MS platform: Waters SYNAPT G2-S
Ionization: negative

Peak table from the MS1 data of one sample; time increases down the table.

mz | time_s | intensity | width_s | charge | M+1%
922.537 | 658 | 1.4e3 | 30 | 1 | 69
888.467 | 658 | 1.3e3 | 6 | - | -
899.524 | 658 | 1.3e3 | 40 | - | -
632.354 | 658 | 7.2e2 | 12 | - | -
872.485 | 658 | 7.2e2 | 25 | - | -
847.541 | 658 | 6.5e2 | 7 | - | -
752.553 | 658 | 6.3e2 | 19 | - | -
948.555 | 658 | 6.3e2 | 23 | - | -
915.519 | 658 | 5.8e2 | 32 | - | -
844.565 | 658 | 5.3e2 | 45 | - | -
938.572 | 658 | 4.9e2 | 24 | - | -
507.313 | 658 | 4.6e2 | 9 | - | -
982.518 | 658 | 4.3e2 | 9 | - | -
757.554 | 658 | 4.0e2 | 7 | - | -
634.334 | 659 | 2.7e3 | 35 | 1 | 29
690.360 | 659 | 1.9e3 | 11 | 1 | 32
794.502 | 659 | 1.7e3 | 43 | - | -
844.516 | 659 | 1.2e3 | 13 | - | -
802.490 | 659 | 9.8e2 | 9 | - | -
905.489 | 659 | 7.3e2 | 12 | - | -
894.487 | 659 | 6.7e2 | 9 | - | -
838.450 | 659 | 6.6e2 | 10 | - | -
898.505 | 659 | 6.1e2 | 25 | - | -
859.513 | 659 | 5.1e2 | 8 | - | -
807.393 | 659 | 4.2e2 | 11 | - | -
926.463 | 659 | 4.0e2 | 10 | - | -
717.521 | 661 | 3.6e3 | 28 | - | -
795.514 | 661 | 3.0e3 | 58 | - | -
868.468 | 661 | 3.0e3 | 67 | 1 | 43
932.518 | 661 | 2.4e3 | 58 | - | -
900.556 | 661 | 2.4e3 | 34 | - | -
743.483 | 661 | 2.1e3 | 53 | 1 | 54
778.499 | 661 | 1.6e3 | 51 | 1 | 64
842.502 | 661 | 1.6e3 | 15 | - | -
471.265 | 661 | 1.5e3 | 13 | - | -
897.559 | 661 | 1.4e3 | 62 | - | -
789.415 | 661 | 1.2e3 | 9 | - | -
718.391 | 661 | 1.1e3 | 18 | - | -
524.275 | 661 | 1.0e3 | 24 | - | -
877.505 | 661 | 8.0e2 | 10 | - | -
844.455 | 661 | 7.6e2 | 25 | - | -
831.503 | 661 | 7.4e2 | 18 | - | -
605.375 | 661 | 6.4e2 | 22 | - | -
906.509 | 661 | 6.3e2 | 25 | - | -
965.423 | 661 | 6.2e2 | 25 | - | -
868.563 | 661 | 6.1e2 | 20 | - | -
794.530 | 661 | 6.0e2 | 13 | - | -
839.462 | 661 | 5.8e2 | 11 | - | -
916.521 | 661 | 5.7e2 | 22 | - | -
759.442 | 661 | 5.0e2 | 20 | - | -
882.509 | 661 | 4.4e2 | 13 | - | -
870.435 | 661 | 3.9e2 | 12 | - | -
506.324 | 662 | 3.5e3 | 5 | - | -
817.434 | 662 | 1.4e3 | 17 | - | -
845.527 | 662 | 1.2e3 | 14 | - | -
582.339 | 662 | 1.1e3 | 8 | - | -
802.499 | 662 | 1.1e3 | 40 | - | -
758.385 | 662 | 1.1e3 | 18 | - | -
650.364 | 662 | 9.7e2 | 10 | - | -
872.556 | 662 | 9.7e2 | 25 | - | -
898.536 | 662 | 9.5e2 | 30 | - | -
899.536 | 662 | 9.2e2 | 18 | - | -
134.895 | 662 | 8.9e2 | 54 | - | -
875.584 | 662 | 8.8e2 | 9 | - | -
907.601 | 662 | 6.1e2 | 59 | - | -
680.571 | 662 | 5.3e2 | 11 | - | -
918.490 | 662 | 4.9e2 | 9 | - | -
874.564 | 663 | 3.3e3 | 19 | 1 | 42
838.428 | 663 | 1.4e3 | 6 | - | -
816.488 | 663 | 1.0e3 | 29 | - | -
844.506 | 663 | 1.0e3 | 16 | - | -
928.478 | 663 | 7.2e2 | 11 | - | -
651.376 | 663 | 6.9e2 | 11 | - | -
778.539 | 663 | 5.7e2 | 10 | - | -
902.542 | 663 | 5.6e2 | 8 | - | -
501.279 | 663 | 4.9e2 | 40 | - | -
895.488 | 663 | 4.9e2 | 13 | - | -
890.520 | 663 | 4.3e2 | 16 | - | -
814.536 | 664 | 1.6e3 | 21 | - | -
660.350 | 664 | 7.5e2 | 20 | - | -
829.487 | 664 | 7.3e2 | 28 | 1 | 81
719.396 | 664 | 6.7e2 | 17 | - | -
864.535 | 664 | 6.4e2 | 16 | - | -
898.484 | 664 | 5.7e2 | 6 | - | -
951.505 | 664 | 5.5e2 | 50 | - | -
748.564 | 664 | 5.3e2 | 16 | - | -
805.498 | 664 | 5.0e2 | 12 | - | -
717.465 | 664 | 4.8e2 | 11 | - | -
745.507 | 664 | 4.3e2 | 6 | - | -
851.481 | 664 | 4.2e2 | 6 | - | -
860.546 | 664 | 3.7e2 | 11 | - | -
855.499 | 665 | 2.3e3 | 51 | - | -
874.470 | 665 | 1.3e3 | 17 | - | -
321.239 | 665 | 7.3e2 | 6 | - | -
790.419 | 665 | 6.0e2 | 15 | - | -
848.500 | 665 | 5.9e2 | 32 | - | -
621.334 | 665 | 5.3e2 | 14 | - | -
860.489 | 665 | 4.1e2 | 9 | - | -
578.239 | 666 | 3.5e3 | 4 | - | -
548.295 | 666 | 3.4e3 | 5 | 1 | 31
929.502 | 666 | 7.1e2 | 26 | - | -
616.459 | 666 | 4.4e2 | 17 | - | -
954.596 | 667 | 2.1e3 | 54 | - | -
648.349 | 667 | 8.1e2 | 29 | - | -
830.505 | 668 | 6.4e2 | 12 | - | -
251.048 | 668 | 5.3e2 | 9 | - | -
267.078 | 668 | 4.9e2 | 10 | - | -
759.386 | 668 | 4.3e2 | 8 | - | -
474.144 | 669 | 1.6e3 | 13 | - | -
474.175 | 669 | 1.0e3 | 7 | 1 | 37
321.233 | 669 | 9.3e2 | 8 | - | -
297.244 | 669 | 6.0e2 | 6 | - | -
902.500 | 669 | 4.7e2 | 16 | - | -
475.322 | 669 | 4.2e2 | 6 | - | -
573.206 | 670 | 3.1e3 | 15 | 1 | 44
594.339 | 670 | 1.9e3 | 5 | - | -
441.218 | 670 | 1.9e3 | 13 | - | -
796.521 | 670 | 1.3e3 | 18 | - | -
473.247 | 670 | 1.3e3 | 20 | - | -
812.442 | 670 | 6.0e2 | 7 | - | -
473.880 | 670 | 5.8e2 | 9 | - | -
933.540 | 670 | 5.8e2 | 12 | - | -
475.130 | 670 | 5.3e2 | 9 | - | -
635.372 | 670 | 4.8e2 | 9 | - | -
474.049 | 670 | 4.8e2 | 11 | - | -
473.976 | 670 | 4.2e2 | 10 | - | -
473.314 | 672 | 4.0e3 | 18 | - | -
473.336 | 672 | 1.8e3 | 11 | - | -
743.485 | 672 | 1.8e3 | 20 | - | -
713.495 | 672 | 1.8e3 | 12 | - | -
954.599 | 672 | 1.6e3 | 6 | - | -
888.466 | 672 | 1.4e3 | 21 | 1 | 46
875.572 | 672 | 1.3e3 | 8 | - | -
815.538 | 672 | 1.0e3 | 24 | - | -
845.533 | 672 | 8.2e2 | 5 | - | -
872.569 | 672 | 7.7e2 | 10 | - | -
205.160 | 672 | 5.7e2 | 7 | - | -
690.395 | 672 | 5.3e2 | 14 | - | -
473.827 | 672 | 5.0e2 | 10 | - | -
473.786 | 672 | 3.9e2 | 8 | - | -
676.382 | 672 | 3.7e2 | 6 | - | -
635.336 | 673 | 9.5e2 | 16 | - | -
474.081 | 673 | 8.9e2 | 13 | - | -
640.291 | 673 | 8.8e2 | 5 | - | -
776.553 | 673 | 8.7e2 | 21 | - | -
800.549 | 673 | 5.5e2 | 7 | - | -
903.492 | 673 | 5.4e2 | 14 | - | -
443.231 | 673 | 5.2e2 | 9 | - | -
777.472 | 673 | 4.6e2 | 11 | - | -
900.500 | 673 | 4.2e2 | 11 | - | -
874.578 | 674 | 1.5e3 | 15 | - | -
876.504 | 674 | 7.6e2 | 17 | - | -
894.482 | 674 | 6.2e2 | 21 | - | -
820.564 | 674 | 5.5e2 | 26 | - | -
907.483 | 674 | 5.4e2 | 20 | - | -
898.495 | 674 | 5.3e2 | 23 | - | -
474.159 | 675 | 1.3e3 | 18 | - | -
688.380 | 675 | 1.1e3 | 9 | - | -
772.400 | 675 | 9.5e2 | 21 | 1 | 59
443.235 | 675 | 9.4e2 | 10 | - | -
828.504 | 675 | 8.1e2 | 25 | - | -
845.524 | 675 | 8.0e2 | 13 | - | -
667.386 | 675 | 6.7e2 | 19 | - | -
880.594 | 675 | 5.9e2 | 26 | - | -
826.481 | 675 | 5.8e2 | 36 | - | -
678.433 | 675 | 5.8e2 | 30 | - | -
462.324 | 675 | 5.6e2 | 20 | - | -
816.515 | 675 | 5.5e2 | 12 | - | -
829.496 | 675 | 5.3e2 | 11 | - | -
474.097 | 675 | 5.0e2 | 14 | 3 | 119
843.477 | 675 | 4.6e2 | 14 | - | -
473.939 | 675 | 4.3e2 | 15 | - | -
677.391 | 675 | 4.2e2 | 18 | - | -
805.482 | 675 | 4.2e2 | 6 | - | -
338.269 | 676 | 3.2e3 | 4 | - | -
474.315 | 676 | 2.3e3 | 11 | - | -
474.254 | 676 | 1.8e3 | 11 | - | -
474.344 | 676 | 1.6e3 | 15 | 1 | 33
634.370 | 676 | 1.5e3 | 19 | - | -
474.186 | 676 | 1.3e3 | 10 | 1 | 37
477.293 | 676 | 1.1e3 | 11 | - | -
474.167 | 676 | 1.1e3 | 6 | - | -
734.472 | 676 | 9.6e2 | 11 | - | -
474.066 | 676 | 9.1e2 | 13 | 3 | 67
442.223 | 676 | 8.5e2 | 13 | - | -
474.107 | 676 | 8.3e2 | 14 | - | -
474.034 | 676 | 8.1e2 | 11 | - | -
751.545 | 676 | 8.0e2 | 10 | - | -
797.520 | 676 | 7.7e2 | 37 | - | -
745.497 | 676 | 7.7e2 | 36 | - | -
574.449 | 676 | 7.6e2 | 33 | - | -
588.465 | 676 | 7.4e2 | 30 | - | -
465.304 | 676 | 6.7e2 | 8 | - | -
806.494 | 676 | 5.8e2 | 14 | - | -
875.496 | 676 | 5.4e2 | 18 | - | -
897.494 | 676 | 4.8e2 | 16 | - | -
832.504 | 676 | 4.5e2 | 12 | - | -
768.487 | 676 | 4.2e2 | 8 | - | -
637.325 | 676 | 4.1e2 | 8 | - | -
840.531 | 676 | 4.1e2 | 9 | - | -
